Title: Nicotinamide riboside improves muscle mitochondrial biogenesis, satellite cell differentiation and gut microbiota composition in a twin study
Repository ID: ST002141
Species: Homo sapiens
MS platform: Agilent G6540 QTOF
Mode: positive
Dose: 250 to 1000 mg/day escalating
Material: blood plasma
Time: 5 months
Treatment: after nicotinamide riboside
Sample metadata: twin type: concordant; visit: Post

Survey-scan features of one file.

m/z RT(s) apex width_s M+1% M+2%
454.388 41 1.6e3 3 - -
166.062 42 1.1e3 4 - -
1498.101 42 9.4e2 5 - -
690.542 43 2.2e3 4 - -
1476.114 43 2.0e3 2 78 105
432.281 43 1.5e3 3 - -
123.055 43 1.3e3 7 - -
386.327 43 1.2e3 2 - -
388.254 43 9.7e2 3 - -
828.607 43 9.5e2 5 - -
714.542 43 4.5e2 5 - -
396.310 43 1.7e3 2 - -
382.295 43 1.7e3 2 - -
89.060 43 8.2e2 10 - -
520.334 43 7.3e2 2 - -
738.544 44 1.4e3 4 57 -
823.633 44 1.3e3 4 76 43
842.625 44 1.1e3 4 - -
173.131 44 7.4e2 3 - -
821.525 44 6.5e2 7 - -
178.090 44 5.0e2 3 - -
848.555 44 4.4e2 8 - -
172.134 44 2.0e3 2 - -
797.529 44 1.7e3 12 - -
824.570 44 1.6e3 2 - -
826.594 44 1.3e3 4 - -
300.202 44 1.3e3 5 - -
801.597 44 1.0e3 3 - -
425.363 44 8.8e2 9 - -
381.339 44 6.7e2 22 - -
688.520 44 5.3e2 9 - -
176.144 44 4.2e2 9 - -
599.389 45 1.5e3 2 - -
213.099 45 1.2e3 4 - -
1523.096 45 1.0e3 2 - -
239.150 45 9.7e2 34 - -
122.053 45 5.4e2 10 - -
214.107 45 5.2e2 7 - -
178.158 45 4.5e2 7 - -
702.536 46 1.2e3 4 - -
170.154 46 6.5e2 10 - -
300.289 46 7.5e2 4 - -
175.098 46 6.4e2 4 - -
533.442 46 5.3e2 17 - -
410.346 46 4.6e2 5 - -
289.294 46 4.6e2 4 - -
139.051 47 1.8e3 3 - -
421.205 47 1.4e3 4 - -
822.540 47 1.2e3 7 - -
150.127 47 1.0e3 12 - -
428.378 47 9.9e2 12 - -
240.198 47 3.7e2 6 - -
716.527 48 1.8e3 4 - -
515.413 48 1.7e3 15 33 -
226.159 48 1.6e3 44 - -
664.457 48 1.3e3 19 - -
312.325 48 9.7e2 6 - -
168.067 48 8.7e2 4 - -
210.161 48 8.0e2 7 - -
357.279 48 7.9e2 4 - -
441.789 48 7.5e2 2 - -
351.329 48 6.9e2 11 - -
316.320 48 6.8e2 3 - -
332.262 48 1.9e3 3 - -
381.211 48 1.5e3 5 - -
195.185 48 7.3e2 22 - -
206.190 48 3.9e2 6 - -
722.517 49 9.7e2 6 - -
257.177 49 9.0e2 3 - -
282.280 49 8.7e2 9 - -
266.223 49 8.0e2 8 - -
333.300 49 7.0e2 18 - -
385.349 49 6.6e2 19 - -
243.207 49 5.0e2 7 - -
386.290 49 1.8e3 5 - -
226.181 49 1.2e3 20 - -
765.531 49 1.2e3 6 - -
331.256 49 1.1e3 2 - -
200.165 49 6.7e2 6 - -
601.472 49 5.9e2 12 - -
156.113 49 5.6e2 14 - -
856.579 49 4.7e2 4 - -
532.439 50 1.4e3 14 - -
716.347 50 8.5e2 2 - -
148.112 50 7.9e2 18 - -
257.223 50 7.1e2 15 - -
716.538 50 6.8e2 8 - -
406.198 50 4.2e2 4 - -
490.353 51 1.6e3 4 - -
682.365 51 1.6e3 5 45 -
633.255 51 1.6e3 6 55 -
199.127 51 9.3e2 6 - -
128.071 51 7.8e2 7 - -
565.566 51 7.0e2 11 - -
186.185 51 6.4e2 6 - -
538.538 51 5.8e2 20 - -
710.205 51 4.9e2 13 - -
585.477 51 4.7e2 11 - -
616.252 51 4.1e2 4 - -
162.128 51 1.0e3 11 - -
